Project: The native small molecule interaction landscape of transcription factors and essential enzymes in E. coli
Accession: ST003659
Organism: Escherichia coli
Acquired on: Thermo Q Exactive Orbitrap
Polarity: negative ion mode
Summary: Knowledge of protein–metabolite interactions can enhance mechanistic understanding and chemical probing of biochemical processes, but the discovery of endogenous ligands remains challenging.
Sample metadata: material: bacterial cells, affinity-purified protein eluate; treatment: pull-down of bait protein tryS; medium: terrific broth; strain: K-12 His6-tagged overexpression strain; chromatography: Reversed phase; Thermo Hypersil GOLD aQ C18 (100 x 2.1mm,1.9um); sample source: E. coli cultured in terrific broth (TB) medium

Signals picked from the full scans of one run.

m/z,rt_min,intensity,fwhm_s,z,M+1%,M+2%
371.207,8.46,8.2e4,27,-,-,-
341.124,8.46,7.8e4,22,-,-,-
403.197,8.46,7.7e4,32,-,-,-
210.076,8.46,7.1e4,34,-,-,-
372.293,8.46,7.0e4,14,-,-,-
311.223,8.46,6.3e4,56,-,-,-
313.238,8.46,6.1e4,15,-,-,-
392.237,8.50,1.2e5,38,-,-,-
243.159,8.50,7.3e4,46,-,-,-
172.060,8.50,5.6e4,8,-,-,-
139.039,8.52,1.0e5,158,-,-,-
373.045,8.52,6.9e4,11,-,-,-
421.281,8.56,1.3e5,49,-,-,-
178.843,8.56,7.7e4,5,-,-,-
171.084,8.56,7.3e4,9,-,-,-
333.273,8.58,1.3e5,24,-,-,-
357.319,8.58,1.2e5,27,-,-,-
431.228,8.58,7.0e4,39,-,-,-
229.144,8.60,1.3e5,48,-,-,-
415.233,8.60,1.2e5,39,-,-,-
283.191,8.60,1.1e5,32,-,-,-
355.140,8.60,1.1e5,19,-,-,-
358.277,8.60,1.1e5,21,-,-,-
216.095,8.60,1.0e5,17,-,-,-
299.026,8.60,1.0e5,5,-,-,-
173.956,8.64,9.9e4,22,-,-,-
369.155,8.66,1.1e5,33,-,-,-
151.987,8.66,1.1e5,20,-,-,-
479.287,8.66,9.7e4,6,-,-,-
138.969,8.66,9.0e4,23,-,-,-
189.076,8.66,8.8e4,19,-,-,-
401.181,8.66,8.7e4,21,-,-,-
227.055,8.66,8.3e4,9,-,-,-
375.166,8.68,1.1e5,20,-,-,-
401.254,8.68,1.1e5,40,-,-,-
244.119,8.68,9.5e4,19,-,-,-
641.572,8.68,8.9e4,15,-,-,-
325.165,8.68,8.4e4,46,-,-,-
303.236,8.72,1.2e5,37,-,-,-
170.995,8.72,1.1e5,43,-,-,-
178.993,8.72,1.0e5,20,-,-,-
613.289,8.72,9.8e4,13,-,-,-
387.165,8.72,9.3e4,8,-,-,-
169.016,8.74,9.9e4,23,-,-,-
168.019,8.77,1.2e5,31,-,-,-
203.055,8.77,1.2e5,94,-,-,-
301.092,8.77,1.1e5,33,-,-,-
212.056,8.77,1.1e5,12,-,-,-
161.912,8.77,1.0e5,20,-,-,-
369.192,8.77,1.0e5,10,-,-,-
315.181,8.77,1.0e5,8,-,-,-
285.064,8.77,8.7e4,13,-,-,-
648.418,8.79,1.2e5,14,-,-,-
244.997,8.79,1.1e5,19,-,-,-
703.511,8.79,1.1e5,23,-,-,-
551.343,8.79,1.0e5,27,-,-,-
165.054,8.79,1.0e5,30,-,-,-
243.051,8.79,1.0e5,6,-,-,-
339.290,8.83,1.2e5,35,-,-,-
122.023,8.83,8.3e4,10,-,-,-
244.985,8.85,1.1e5,38,-,-,-
402.006,8.85,1.1e5,21,-,-,-
198.113,8.87,1.2e5,53,-,-,-
357.319,8.87,1.1e5,13,-,-,-
339.144,8.87,1.0e5,10,-,-,-
389.182,8.87,9.6e4,27,-,-,-
275.149,8.91,1.2e5,62,-,-,-
299.186,8.91,1.2e5,91,-,-,-
528.247,8.91,1.2e5,28,-,-,-
341.124,8.91,1.1e5,30,-,-,-
130.050,8.91,9.8e4,10,-,-,-
246.106,8.91,9.0e4,12,-,-,-
421.244,8.91,8.5e4,9,-,-,-
203.092,8.93,1.3e5,115,-,-,-
439.247,8.93,1.2e5,17,-,-,-
641.572,8.93,1.2e5,10,-,-,-
257.066,8.93,1.1e5,17,-,-,-
623.365,8.93,1.1e5,13,-,-,-
185.100,8.93,1.0e5,28,-,-,-
130.943,8.93,9.0e4,7,-,-,-
216.087,8.93,8.4e4,9,-,-,-
172.097,8.95,1.2e5,27,-,-,-
244.118,8.95,1.0e5,16,-,-,-
509.242,8.95,9.8e4,6,-,-,-
247.118,8.95,8.9e4,20,-,-,-
461.257,8.97,1.2e5,59,-,-,-
477.288,8.97,1.1e5,40,-,-,-
402.006,8.97,9.4e4,8,-,-,-
369.240,8.99,1.1e5,8,-,-,-
431.228,8.99,8.6e4,10,-,-,-
283.191,9.01,1.0e5,23,-,-,-
243.051,9.01,1.0e5,19,-,-,-
387.166,9.01,9.9e4,8,-,-,-
189.076,9.03,1.0e5,9,-,-,-
201.039,9.03,8.7e4,7,-,-,-
372.294,9.03,8.1e4,15,-,-,-
529.267,9.04,1.3e5,43,-,-,-
169.016,9.04,1.0e5,12,-,-,-
178.993,9.04,9.6e4,15,-,-,-
281.103,9.06,1.3e5,12,-,-,-
227.165,9.06,1.1e5,27,-,-,-
299.026,9.06,1.1e5,25,-,-,-
243.018,9.06,1.0e5,34,-,-,-
143.047,9.08,1.0e5,15,-,-,-
361.150,9.08,8.6e4,19,-,-,-
183.102,9.12,1.3e5,84,-,-,-
231.123,9.12,1.2e5,73,-,-,-
165.054,9.16,1.2e5,24,-,-,-
281.248,9.18,1.3e5,17,-,-,-
447.260,9.18,1.1e5,13,-,-,-
274.137,9.18,9.9e4,31,-,-,-
180.988,9.18,8.3e4,13,-,-,-
229.144,9.18,8.2e4,6,-,-,-
339.290,9.20,1.1e5,20,-,-,-
136.039,9.20,1.1e5,36,-,-,-
174.076,9.20,9.8e4,13,-,-,-
401.181,9.22,1.1e5,37,-,-,-
387.165,9.22,8.2e4,8,-,-,-
302.985,9.26,1.2e5,50,-,-,-
212.056,9.26,1.1e5,6,-,-,-
470.260,9.26,1.1e5,28,-,-,-
821.457,9.26,1.1e5,12,-,-,-
161.044,9.26,1.0e5,12,-,-,-
283.191,9.26,1.0e5,12,-,-,-
169.998,9.26,1.0e5,8,-,-,-
526.270,9.26,1.0e5,8,-,-,-
199.133,9.26,9.9e4,30,-,-,-
533.332,9.26,9.6e4,9,-,-,-
611.310,9.33,1.1e5,14,-,-,-
118.013,9.35,9.8e4,8,-,-,-
417.212,9.35,8.2e4,7,-,-,-
333.155,9.37,1.1e5,16,-,-,-
587.254,9.37,1.0e5,13,-,-,-
246.106,9.37,1.0e5,8,-,-,-
180.065,9.37,1.0e5,29,-,-,-
130.050,9.39,1.1e5,21,-,-,-
590.301,9.39,1.1e5,16,-,-,-
195.102,9.39,9.2e4,13,-,-,-
325.129,9.41,1.2e5,19,-,-,-
244.118,9.41,1.2e5,36,-,-,-
203.055,9.41,1.1e5,20,-,-,-
327.108,9.41,1.1e5,70,-,-,-
355.139,9.41,1.1e5,14,-,-,-
161.893,9.41,9.8e4,13,-,-,-
369.155,9.41,9.4e4,8,-,-,-
673.441,9.41,8.7e4,14,-,-,-
158.892,9.45,1.1e5,9,-,-,-
241.217,9.45,9.6e4,21,-,-,-
212.092,9.51,1.1e5,9,-,-,-
115.075,9.51,1.0e5,27,-,-,-
163.075,9.51,9.3e4,17,-,-,-
341.124,9.53,1.2e5,17,-,-,-
149.002,9.53,1.2e5,53,-,-,-
154.050,9.53,1.2e5,18,-,-,-
143.047,9.53,1.0e5,17,-,-,-
287.077,9.53,9.9e4,17,-,-,-
467.318,9.53,9.7e4,17,-,-,-
479.286,9.53,9.5e4,20,-,-,-
526.269,9.53,8.8e4,10,-,-,-
295.120,9.53,8.7e4,14,-,-,-
271.013,9.55,1.1e5,23,-,-,-
194.045,9.55,1.1e5,13,-,-,-
447.260,9.55,9.7e4,14,-,-,-
385.150,9.55,8.4e4,12,-,-,-
118.013,9.57,9.2e4,10,-,-,-
227.165,9.58,1.0e5,7,-,-,-
125.899,9.60,1.1e5,27,-,-,-
433.244,9.62,1.2e5,6,-,-,-
563.343,9.62,1.1e5,22,-,-,-
158.081,9.62,1.0e5,19,-,-,-
361.150,9.62,9.0e4,8,-,-,-
545.279,9.62,9.0e4,10,-,-,-
162.055,9.62,8.6e4,6,-,-,-
675.326,9.66,1.2e5,15,-,-,-
821.457,9.68,1.3e5,17,-,-,-
659.294,9.68,1.2e5,22,-,-,-
183.101,9.68,1.2e5,10,-,-,-
747.437,9.68,1.1e5,16,-,-,-
417.212,9.68,1.1e5,10,-,-,-
415.197,9.68,1.1e5,18,-,-,-
191.107,9.68,1.0e5,25,-,-,-
510.299,9.68,1.0e5,15,-,-,-
491.322,9.68,1.0e5,19,-,-,-
541.338,9.70,1.3e5,13,-,-,-
185.100,9.70,1.3e5,25,-,-,-
299.026,9.70,1.2e5,19,-,-,-
165.054,9.70,1.1e5,20,-,-,-
677.549,9.70,1.1e5,10,-,-,-
212.092,9.70,1.0e5,14,-,-,-
121.064,9.70,8.5e4,8,-,-,-
325.129,9.72,1.2e5,16,-,-,-
213.015,9.72,1.2e5,17,-,-,-
479.285,9.72,1.2e5,16,-,-,-
373.150,9.72,1.1e5,34,-,-,-
339.290,9.72,1.1e5,10,-,-,-
271.155,9.72,1.1e5,15,-,-,-
231.050,9.72,1.0e5,12,-,-,-
207.138,9.72,1.0e5,14,-,-,-
180.988,9.78,9.8e4,13,-,-,-
431.191,9.78,9.7e4,6,-,-,-
507.263,9.82,7.6e4,8,-,-,-
123.007,9.84,1.0e5,17,-,-,-
236.096,9.85,8.7e4,7,-,-,-
294.182,9.87,1.1e5,20,-,-,-
172.060,9.87,1.1e5,13,-,-,-
230.985,9.87,9.1e4,9,-,-,-
485.211,9.89,1.3e5,20,-,-,-
